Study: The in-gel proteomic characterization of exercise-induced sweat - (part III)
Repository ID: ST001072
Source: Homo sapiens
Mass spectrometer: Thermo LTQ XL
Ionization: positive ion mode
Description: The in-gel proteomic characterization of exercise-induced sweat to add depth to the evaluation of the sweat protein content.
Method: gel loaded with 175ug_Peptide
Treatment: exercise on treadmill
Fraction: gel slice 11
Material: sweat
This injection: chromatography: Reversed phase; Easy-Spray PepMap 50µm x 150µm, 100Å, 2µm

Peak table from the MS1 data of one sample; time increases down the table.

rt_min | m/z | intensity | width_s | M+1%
8.30 | 560.872 | 2.5e4 | 99 | -
8.30 | 696.847 | 1.2e4 | 89 | -
8.30 | 553.855 | 1.1e4 | 99 | -
8.30 | 576.844 | 9.0e3 | 89 | -
8.30 | 434.906 | 7.1e3 | 89 | -
8.46 | 424.897 | 4.2e4 | 99 | 6
8.46 | 430.914 | 2.8e4 | 89 | -
8.62 | 440.869 | 1.5e4 | 117 | 6
8.62 | 535.850 | 9.2e3 | 89 | 6
8.62 | 439.867 | 7.2e3 | 89 | -
9.00 | 430.854 | 7.5e3 | 57 | -
9.16 | 423.836 | 8.7e3 | 51 | 35
11.44 | 439.867 | 8.2e3 | 139 | -
11.89 | 424.897 | 7.8e4 | 130 | 6
11.89 | 535.850 | 1.0e4 | 165 | -
11.89 | 557.831 | 8.2e3 | 140 | -
12.04 | 428.918 | 1.8e4 | 162 | -
12.04 | 373.900 | 1.3e4 | 114 | -
12.04 | 598.869 | 1.0e4 | 134 | -
12.19 | 690.830 | 3.5e4 | 162 | 9
12.19 | 572.865 | 2.0e4 | 194 | -
12.32 | 430.914 | 1.5e5 | 206 | -
12.32 | 560.872 | 1.1e5 | 203 | -
12.32 | 832.822 | 5.3e4 | 145 | 16
12.32 | 509.874 | 2.1e4 | 139 | -
12.32 | 566.889 | 1.9e4 | 153 | -
12.32 | 612.813 | 1.6e4 | 152 | -
12.32 | 734.844 | 1.2e4 | 88 | -
12.32 | 927.755 | 7.1e3 | 112 | -
12.42 | 639.832 | 1.3e4 | 97 | -
12.42 | 911.783 | 1.3e4 | 96 | -
12.42 | 706.802 | 1.2e4 | 87 | -
12.42 | 833.766 | 9.6e3 | 127 | -
12.42 | 838.796 | 8.4e3 | 62 | -
12.57 | 412.909 | 1.1e4 | 129 | -
12.57 | 1156.715 | 1.0e4 | 111 | -
12.57 | 577.898 | 1.0e4 | 69 | -
12.57 | 586.875 | 1.0e4 | 104 | -
12.57 | 974.814 | 1.0e4 | 86 | -
12.57 | 651.866 | 9.7e3 | 76 | -
12.57 | 674.852 | 8.8e3 | 82 | -
12.57 | 722.851 | 8.6e3 | 90 | -
12.57 | 1086.767 | 8.5e3 | 66 | -
12.57 | 698.829 | 7.0e3 | 50 | -
12.67 | 696.847 | 8.6e4 | 162 | 13
12.67 | 826.804 | 4.9e4 | 153 | -
12.67 | 781.825 | 2.3e4 | 89 | -
12.67 | 702.864 | 1.9e4 | 135 | -
12.67 | 848.795 | 1.9e4 | 146 | -
12.67 | 748.788 | 1.7e4 | 86 | -
12.67 | 554.855 | 1.6e4 | 108 | -
12.67 | 394.904 | 1.4e4 | 60 | -
12.67 | 1108.712 | 1.3e4 | 54 | -
12.67 | 703.808 | 7.7e3 | 113 | -
12.67 | 1041.741 | 7.1e3 | 77 | -
12.72 | 712.820 | 1.8e4 | 130 | -
12.72 | 1092.738 | 1.6e4 | 59 | -
12.72 | 775.807 | 1.2e4 | 121 | -
12.72 | 852.809 | 8.5e3 | 53 | -
12.72 | 836.799 | 7.8e3 | 137 | -
12.72 | 1014.723 | 7.2e3 | 54 | -
12.72 | 791.781 | 7.1e3 | 68 | -
12.78 | 838.839 | 1.2e4 | 104 | -
12.78 | 1250.705 | 1.1e4 | 19 | -
12.78 | 561.875 | 1.1e4 | 120 | -
12.78 | 706.841 | 1.1e4 | 120 | -
12.78 | 1166.669 | 8.2e3 | 119 | -
12.78 | 484.852 | 7.5e3 | 138 | -
12.90 | 544.894 | 2.0e4 | 163 | -
12.90 | 352.898 | 1.3e4 | 120 | -
12.90 | 1047.757 | 1.1e4 | 112 | -
12.90 | 844.816 | 9.8e3 | 59 | -
12.90 | 724.813 | 9.0e3 | 163 | -
12.90 | 894.719 | 7.0e3 | 21 | -
12.93 | 1098.755 | 2.9e4 | 120 | -
12.93 | 708.840 | 2.2e4 | 146 | -
12.93 | 884.764 | 1.8e4 | 124 | -
12.93 | 946.802 | 1.0e4 | 75 | -
12.93 | 828.838 | 7.5e3 | 132 | -
12.93 | 988.784 | 7.3e3 | 79 | -
12.99 | 1234.730 | 2.0e4 | 77 | -
12.99 | 1104.772 | 1.9e4 | 113 | 27
12.99 | 1235.673 | 8.0e3 | 21 | -
12.99 | 1370.704 | 7.2e3 | 52 | -
13.02 | 645.849 | 2.9e4 | 162 | -
13.02 | 379.917 | 1.6e4 | 173 | -
13.02 | 376.899 | 1.5e4 | 240 | -
13.02 | 1244.687 | 7.0e3 | 94 | -
13.05 | 962.780 | 4.0e4 | 104 | -
13.05 | 618.830 | 3.2e4 | 132 | -
13.05 | 890.780 | 1.5e4 | 87 | -
13.05 | 392.909 | 1.2e4 | 146 | -
13.05 | 1228.714 | 1.2e4 | 72 | -
13.05 | 985.824 | 1.0e4 | 67 | -
13.05 | 814.817 | 9.4e3 | 135 | -
13.05 | 1080.751 | 7.1e3 | 77 | -
13.10 | 842.777 | 1.3e4 | 141 | -
13.10 | 1114.728 | 1.3e4 | 117 | 28
13.10 | 590.852 | 7.9e3 | 86 | -
13.10 | 720.811 | 7.6e3 | 107 | -
13.10 | 1120.746 | 7.0e3 | 91 | -
13.16 | 576.844 | 2.8e4 | 224 | -
13.16 | 968.797 | 2.4e4 | 132 | -
13.16 | 660.876 | 9.9e3 | 124 | -
13.16 | 816.845 | 9.3e3 | 58 | -
13.16 | 680.871 | 8.5e3 | 111 | -
13.16 | 906.752 | 7.8e3 | 81 | -
13.16 | 578.844 | 7.3e3 | 151 | -
13.16 | 1082.778 | 7.2e3 | 54 | -
13.21 | 754.805 | 2.0e4 | 132 | -
13.21 | 1020.739 | 1.3e4 | 118 | -
13.21 | 1240.747 | 1.2e4 | 77 | -
13.21 | 827.808 | 1.0e4 | 117 | -
13.21 | 756.802 | 8.8e3 | 143 | -
13.23 | 482.855 | 2.0e4 | 121 | -
13.23 | 900.736 | 1.2e4 | 71 | -
13.23 | 1150.697 | 1.1e4 | 56 | -
13.23 | 1026.756 | 8.5e3 | 121 | -
13.23 | 886.760 | 8.3e3 | 95 | -
13.29 | 917.800 | 1.3e4 | 81 | -
13.29 | 984.770 | 1.2e4 | 107 | -
13.29 | 1036.711 | 9.2e3 | 96 | -
13.29 | 498.828 | 8.7e3 | 100 | -
13.29 | 839.784 | 8.3e3 | 84 | -
13.32 | 978.753 | 1.6e4 | 136 | -
13.32 | 431.917 | 1.1e4 | 111 | -
13.40 | 620.827 | 1.0e4 | 93 | -
13.50 | 700.824 | 8.4e3 | 126 | -
13.60 | 446.888 | 1.9e4 | 127 | -
13.60 | 515.891 | 9.8e3 | 153 | -
13.60 | 860.787 | 8.0e3 | 136 | -
13.76 | 567.833 | 8.2e3 | 146 | -
13.76 | 892.778 | 7.7e3 | 121 | -
13.76 | 661.822 | 7.1e3 | 45 | -
13.83 | 823.764 | 9.9e3 | 107 | -
13.92 | 764.761 | 7.8e3 | 122 | -
13.92 | 403.851 | 7.8e3 | 121 | -
13.99 | 897.734 | 8.4e3 | 106 | -
14.10 | 750.783 | 7.1e3 | 138 | -
14.16 | 722.850 | 7.6e3 | 41 | -
14.16 | 801.783 | 7.1e3 | 86 | -
14.33 | 761.759 | 7.1e3 | 120 | -
14.46 | 430.853 | 1.3e4 | 175 | -
14.62 | 566.828 | 1.3e4 | 131 | -
14.68 | 535.849 | 9.2e3 | 92 | -
14.81 | 702.803 | 8.3e3 | 62 | -
15.02 | 360.029 | 7.1e3 | 33 | -
15.11 | 628.786 | 9.7e3 | 46 | -
17.04 | 879.418 | 7.7e3 | 30 | -
17.72 | 559.294 | 2.4e4 | 152 | -
17.78 | 569.250 | 9.9e3 | 78 | -
17.96 | 689.252 | 9.9e3 | 110 | -
18.10 | 515.330 | 1.0e5 | 232 | -
18.13 | 537.312 | 4.4e4 | 154 | 24
18.26 | 553.277 | 1.5e4 | 149 | -
18.46 | 454.901 | 8.7e3 | 112 | -
18.69 | 516.334 | 2.3e4 | 209 | -
19.47 | 896.369 | 9.7e3 | 13 | 73
19.75 | 673.388 | 9.7e3 | 376 | 31
20.17 | 670.839 | 8.9e3 | 16 | -
21.61 | 880.442 | 8.2e3 | 50 | 37
21.69 | 866.427 | 1.4e4 | 40 | -
21.69 | 1065.523 | 1.2e4 | 38 | 38
21.84 | 408.141 | 1.3e4 | 40 | -
21.84 | 984.490 | 8.5e3 | 36 | 45
21.99 | 377.154 | 1.2e4 | 127 | -
22.37 | 689.329 | 1.1e4 | 104 | -
22.66 | 1045.565 | 3.8e4 | 55 | 46
22.66 | 1192.482 | 2.0e4 | 37 | 129
22.66 | 590.326 | 1.8e4 | 64 | -
22.66 | 908.448 | 1.8e4 | 48 | 34
22.66 | 1167.496 | 1.4e4 | 48 | 64
22.66 | 722.325 | 1.3e4 | 48 | 51
22.66 | 489.278 | 9.6e3 | 66 | -
22.66 | 745.384 | 9.1e3 | 57 | 33
22.66 | 1203.472 | 8.1e3 | 46 | -
22.66 | 1107.545 | 8.1e3 | 55 | -
22.66 | 616.342 | 7.4e3 | 48 | -
22.82 | 819.385 | 3.1e4 | 55 | 35
22.82 | 1033.517 | 2.4e4 | 55 | 41
22.82 | 758.416 | 2.4e4 | 73 | 33
22.82 | 706.301 | 2.1e4 | 46 | 26
22.82 | 577.258 | 1.3e4 | 73 | -
22.82 | 932.481 | 1.2e4 | 48 | -
23.12 | 1050.519 | 2.6e4 | 55 | -
23.12 | 661.363 | 2.5e4 | 182 | -
23.12 | 876.454 | 2.1e4 | 81 | -
23.12 | 1254.609 | 1.6e4 | 55 | 85
23.12 | 359.168 | 7.1e3 | 127 | -
23.27 | 443.041 | 2.3e4 | 148 | -
23.27 | 562.295 | 1.7e4 | 55 | -
23.27 | 732.401 | 1.2e4 | 46 | -
23.42 | 638.799 | 7.2e3 | 63 | 76
23.57 | 772.439 | 1.1e4 | 128 | 43
24.04 | 625.254 | 8.3e3 | 119 | -
24.17 | 1105.444 | 2.5e4 | 35 | -
24.47 | 622.298 | 8.3e3 | 73 | -
24.79 | 697.370 | 9.2e3 | 92 | -
25.10 | 896.482 | 1.4e4 | 73 | 51
25.40 | 842.510 | 5.4e5 | 73 | 39
